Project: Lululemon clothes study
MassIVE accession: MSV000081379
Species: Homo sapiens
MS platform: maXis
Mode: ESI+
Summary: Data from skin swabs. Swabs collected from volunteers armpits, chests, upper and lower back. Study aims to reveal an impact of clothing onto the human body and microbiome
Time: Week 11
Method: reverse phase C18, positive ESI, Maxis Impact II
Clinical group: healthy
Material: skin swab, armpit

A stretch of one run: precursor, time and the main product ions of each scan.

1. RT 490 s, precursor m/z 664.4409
89.063 7
133.090 6
166.091 6
177.113 7
188.104 6
232.120 8
264.221 6
270.718 7
305.179 6
378.230 9
384.216 6
402.789 6
421.257 6
527.798 7
653.938 9
661.951 20
662.461 9
664.437 100

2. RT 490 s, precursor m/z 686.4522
133.084 20
173.153 17
175.137 17
221.138 20
249.160 19
261.225 20
264.273 17
275.163 18
349.187 19
380.745 29
396.233 20
427.298 24
445.260 17
634.378 18
642.777 20
660.416 20
683.990 19
686.452 100

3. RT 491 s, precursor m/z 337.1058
120.078 14
260.881 9
277.182 11
291.156 9
332.104 10
334.956 8
335.171 12
335.211 8
337.102 100

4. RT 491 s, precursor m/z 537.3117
155.035 11
173.153 10
231.198 12
256.257 9
268.995 10
280.268 9
282.280 10
291.065 9
337.097 16
338.113 9
342.315 9
368.206 11
445.109 10
519.073 9
532.172 10
535.407 9
535.480 9
537.308 100

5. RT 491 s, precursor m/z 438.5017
175.916 17
179.142 24
237.030 19
251.031 20
338.310 18
347.247 13
354.244 5
365.327 11
420.727 14
421.382 17
424.407 16
427.864 23
436.384 12
438.502 100

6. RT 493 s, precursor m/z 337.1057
123.115 16
209.111 13
212.099 7
221.227 11
257.269 14
258.871 9
298.310 15
319.274 10
334.861 6
335.189 9
335.216 9
337.104 100

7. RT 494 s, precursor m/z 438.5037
109.096 18
153.134 16
188.120 12
191.183 18
203.988 22
209.154 27
241.184 17
283.782 12
287.238 12
288.878 22
318.190 18
383.299 19
403.853 19
413.390 13
435.797 11
435.826 8
438.503 100

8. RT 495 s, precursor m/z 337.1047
187.129 8
245.043 10
298.310 9
300.891 4
335.156 4
335.218 7
337.104 100

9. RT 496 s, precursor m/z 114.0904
114.072 24
114.091 100

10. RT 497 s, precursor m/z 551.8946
87.054 37
97.096 37
115.113 32
133.087 100
177.113 86
221.143 38
253.241 31
274.177 43
341.343 44
377.208 83
383.299 38
413.289 48
427.304 38
458.686 34
491.351 37
543.382 34
543.869 36
551.896 78

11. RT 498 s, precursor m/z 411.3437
149.998 10
256.985 6
257.189 6
270.113 6
279.132 5
324.204 4
341.206 4
361.239 6
378.406 7
396.420 10
409.093 5
409.435 8
411.346 100

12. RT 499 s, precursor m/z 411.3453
115.038 5
130.044 5
169.125 4
187.031 2
227.173 3
245.068 4
246.833 3
257.032 3
257.055 3
259.166 2
281.900 3
333.776 3
352.387 2
355.226 2
386.961 2
396.420 7
409.326 3
411.345 100

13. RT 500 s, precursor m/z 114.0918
114.062 13
114.091 100

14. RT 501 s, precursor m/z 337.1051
151.103 8
170.088 7
207.206 5
233.109 9
274.035 13
277.249 5
301.174 7
319.197 5
335.014 9
335.173 9
335.212 8
337.107 100

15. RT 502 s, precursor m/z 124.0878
123.055 18
123.097 11
124.036 19
124.088 100

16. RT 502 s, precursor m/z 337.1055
95.085 34
107.092 31
111.123 24
125.092 27
128.105 23
164.156 24
167.109 20
170.140 19
184.175 26
206.196 33
237.106 20
239.199 20
263.193 27
265.252 20
318.859 26
321.385 21
322.324 20
337.104 100

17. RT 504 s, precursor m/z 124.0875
108.044 22
124.086 100

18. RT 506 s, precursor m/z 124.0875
123.090 14
124.049 11
124.088 100
124.129 17

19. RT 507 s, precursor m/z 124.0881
116.715 14
124.087 100

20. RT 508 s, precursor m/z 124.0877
123.087 14
124.053 17
124.087 100
124.140 13

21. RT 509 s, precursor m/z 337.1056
100.074 5
201.013 7
201.111 7
279.272 6
293.121 8
317.165 5
335.131 5
335.187 5
335.251 4
337.104 100

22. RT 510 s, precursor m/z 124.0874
106.072 11
124.087 100

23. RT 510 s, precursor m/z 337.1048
99.082 7
99.118 6
163.150 2
177.159 3
223.136 7
290.183 4
292.191 4
321.314 4
335.178 6
335.226 4
337.106 100

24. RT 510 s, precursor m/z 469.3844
145.102 10
231.210 10
234.907 10
234.965 11
245.181 7
256.175 20
264.264 6
267.156 8
284.817 7
336.303 7
360.327 8
458.259 14
466.309 11
466.537 16
467.329 7
467.372 9
467.541 38
469.386 100

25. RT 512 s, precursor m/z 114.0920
78.355 4
114.091 100

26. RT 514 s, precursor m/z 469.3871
143.111 2
162.904 4
165.018 2
172.110 2
229.210 2
237.098 2
248.040 3
337.098 3
338.113 2
430.791 2
433.121 2
454.364 2
466.535 5
467.490 2
467.539 8
467.572 2
467.691 2
469.387 100

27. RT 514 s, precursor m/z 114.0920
95.082 29
96.087 18
114.093 100

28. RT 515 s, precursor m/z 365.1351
167.104 16
215.151 18
218.114 12
257.967 16
319.265 14
345.203 16
347.278 14
363.177 18
363.336 16
365.137 100

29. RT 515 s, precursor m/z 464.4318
183.101 60
185.890 71
195.128 57
225.044 45
249.145 55
297.093 50
299.043 67
313.308 19
354.335 57
389.816 52
421.693 67
445.182 26
445.253 71
447.395 79
448.401 45
448.427 100
450.462 48

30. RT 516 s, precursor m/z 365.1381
107.086 13
133.078 12
173.159 11
178.044 11
194.153 8
226.005 7
265.097 13
300.039 9
318.082 9
349.241 10
350.206 16
362.369 10
363.185 11
363.238 9
365.140 100

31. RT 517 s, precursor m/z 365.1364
149.105 19
151.096 20
163.904 18
319.279 10
363.212 14
363.241 15
363.408 13
365.139 100

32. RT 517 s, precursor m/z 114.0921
113.101 12
113.419 13
114.092 100
114.118 21

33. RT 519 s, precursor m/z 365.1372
198.126 11
251.150 8
316.877 9
322.206 6
326.341 10
349.041 6
363.080 6
363.235 8
365.135 100

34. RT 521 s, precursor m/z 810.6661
145.122 100
146.127 17
215.152 12
217.185 18
289.235 35
290.241 26
291.192 11
301.214 11
361.295 26
505.407 18
577.454 12
793.635 41
794.638 14
795.659 11
798.816 11
808.473 12
808.530 11
810.666 58

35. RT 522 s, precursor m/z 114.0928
114.015 20
114.091 100
114.115 25

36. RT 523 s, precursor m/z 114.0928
113.092 18
114.091 100

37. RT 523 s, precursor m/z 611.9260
81.034 9
99.078 7
115.111 24
117.091 9
173.153 28
249.216 8
273.188 8
295.142 9
301.200 9
371.236 8
486.339 8
529.414 8
552.694 10
553.528 8
571.675 8
608.938 14
609.444 24
611.926 100

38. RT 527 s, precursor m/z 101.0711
100.075 20
101.072 100

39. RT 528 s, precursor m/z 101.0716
101.071 100

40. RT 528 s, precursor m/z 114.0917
113.069 4
114.091 100

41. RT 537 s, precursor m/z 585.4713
153.124 1
173.161 2
249.201 2
251.129 1
282.276 1
296.294 1
298.306 1
315.264 1
374.231 1
417.246 1
419.315 1
428.929 1
453.341 1
567.443 1
583.287 1
583.408 2
583.517 1
585.470 100

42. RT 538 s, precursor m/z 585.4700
102.102 8
117.094 9
118.094 10
205.153 7
209.177 9
233.048 8
248.252 9
249.018 8
250.037 7
251.159 7
265.018 8
315.093 9
411.352 8
416.769 9
566.539 7
567.459 7
582.376 8
585.468 100

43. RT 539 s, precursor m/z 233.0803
175.126 22
176.082 17
210.978 17
217.108 16
233.079 100

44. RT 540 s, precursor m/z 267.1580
101.056 24
128.069 23
173.103 23
209.099 9
209.854 16
249.148 16
265.144 16
265.219 12
265.290 8
267.155 100

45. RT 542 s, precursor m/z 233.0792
166.101 14
173.072 23
191.889 18
211.120 21
233.078 100

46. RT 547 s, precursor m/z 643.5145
117.122 3
157.128 4
173.159 4
173.217 4
174.160 4
175.164 3
297.279 4
307.264 3
309.173 4
365.188 5
379.113 3
385.249 3
467.339 3
590.061 4
640.909 4
641.456 4
641.514 5
643.514 100

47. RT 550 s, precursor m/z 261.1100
164.080 19
197.041 23
210.887 26
220.843 14
227.164 22
243.131 20
245.138 19
258.886 18
261.111 100

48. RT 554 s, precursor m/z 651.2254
101.062 15
117.093 31
119.098 13
160.097 13
173.151 19
193.049 16
236.243 24
264.268 19
265.274 29
323.296 30
337.103 100
337.241 16
338.109 20
339.111 16
352.798 14
633.638 27
648.348 16
649.569 32

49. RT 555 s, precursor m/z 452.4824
165.089 22
195.121 20
200.203 22
231.061 22
269.118 5
281.138 19
282.101 14
293.171 5
313.155 16
340.364 21
411.889 16
412.875 15
436.379 14
452.481 100

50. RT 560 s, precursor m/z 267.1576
186.122 19
249.144 11
252.192 15
267.155 100

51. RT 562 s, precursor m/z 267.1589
97.057 89
137.053 74
209.102 70
212.198 67
239.205 100
253.136 100
265.144 56
265.176 85

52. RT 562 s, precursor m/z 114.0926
114.091 100

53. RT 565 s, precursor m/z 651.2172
115.105 13
117.090 15
161.117 11
174.154 15
191.970 12
266.245 16
307.143 11
323.271 12
323.300 31
330.096 15
331.255 14
337.064 13
337.107 100
338.110 23
339.104 12
347.283 11
487.319 12
649.572 52

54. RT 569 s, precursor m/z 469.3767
233.071 16
259.136 16
287.169 15
288.173 13
300.151 13
313.281 12
326.887 8
338.122 8
352.805 13
378.153 15
415.262 8
423.336 12
425.128 9
428.147 8
451.352 22
452.173 9
466.497 10
469.377 100

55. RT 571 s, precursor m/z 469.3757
181.059 100
208.940 47
233.093 87
287.184 80
356.292 57
357.089 53
384.789 80
401.319 77
443.987 83
447.161 77
449.383 63
450.434 73
451.432 67
453.237 47
453.271 70
466.277 50
466.522 53
467.254 53

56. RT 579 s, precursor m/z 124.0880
83.058 5
124.088 100

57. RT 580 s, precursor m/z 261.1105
80.941 18
91.979 22
107.070 13
143.114 34
156.101 28
165.123 25
185.052 11
208.137 29
219.083 31
261.111 100

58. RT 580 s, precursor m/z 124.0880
107.061 5
124.088 100

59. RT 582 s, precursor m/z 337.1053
121.100 5
167.924 6
176.072 6
263.126 6
267.258 6
277.694 5
319.287 6
323.131 6
327.697 5
332.171 4
333.101 5
335.059 3
335.183 18
335.227 9
337.104 100

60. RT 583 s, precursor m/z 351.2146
133.090 22
151.093 30
248.916 15
264.854 14
308.260 18
333.300 16
334.210 12
335.227 14
349.200 33
349.278 15
351.215 100

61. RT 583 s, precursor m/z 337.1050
111.117 4
153.095 4
158.098 3
177.099 7
209.126 5
251.113 3
319.274 6
334.973 5
335.111 3
335.178 15
335.234 4
337.105 100

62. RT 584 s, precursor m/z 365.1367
184.892 4
221.118 6
257.014 4
272.853 2
299.198 6
305.138 4
309.211 4
343.920 3
349.214 4
349.244 5
350.164 2
359.773 2
363.193 7
363.222 4
365.137 100

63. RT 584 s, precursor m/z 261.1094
147.062 23
182.046 21
186.094 17
261.109 100

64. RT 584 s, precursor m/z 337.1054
107.078 4
133.071 4
151.096 5
179.068 5
190.900 5
278.152 4
291.161 4
320.194 3
335.187 11
335.219 5
337.106 100

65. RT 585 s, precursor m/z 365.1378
80.948 8
111.075 6
189.121 6
196.876 5
207.098 4
222.088 6
225.110 6
243.096 5
244.988 4
347.306 6
348.314 5
363.051 5
363.169 4
363.230 6
365.136 100

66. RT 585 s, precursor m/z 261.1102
90.976 20
169.087 30
203.091 28
209.991 8
243.886 10
261.114 100

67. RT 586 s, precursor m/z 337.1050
82.944 4
163.074 4
247.723 4
281.129 3
291.171 2
318.970 4
319.162 3
335.184 17
335.214 5
337.107 100

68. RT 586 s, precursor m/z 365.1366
115.116 6
151.047 5
154.134 5
187.149 3
219.053 3
230.073 4
243.096 6
249.145 4
259.087 4
349.218 6
362.300 2
363.207 5
363.450 2
365.138 100

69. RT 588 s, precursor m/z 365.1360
101.067 6
121.036 2
155.964 1
163.072 5
229.107 4
243.106 5
249.085 4
249.126 4
263.232 3
271.887 5
290.142 6
331.199 5
347.281 5
347.322 4
351.241 5
362.948 6
363.205 6
365.136 100

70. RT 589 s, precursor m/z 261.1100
80.946 22
90.985 10
94.069 21
104.992 11
118.974 18
227.167 10
243.161 11
261.112 100

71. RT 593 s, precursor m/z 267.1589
99.086 19
125.098 19
169.043 19
191.172 9
209.080 22
226.109 22
250.129 12
265.135 15
267.158 100

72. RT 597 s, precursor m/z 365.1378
90.977 10
151.093 8
158.962 7
160.998 10
163.914 10
185.152 7
197.046 8
198.864 8
206.874 9
226.944 13
226.972 8
255.203 10
259.099 11
292.214 7
347.310 8
363.192 10
363.221 8
365.137 100

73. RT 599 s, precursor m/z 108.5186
74.969 30
87.004 52
88.025 77
89.127 29
89.951 41
94.944 30
98.014 100
98.964 31
100.014 95
100.036 48
104.951 19
106.015 38
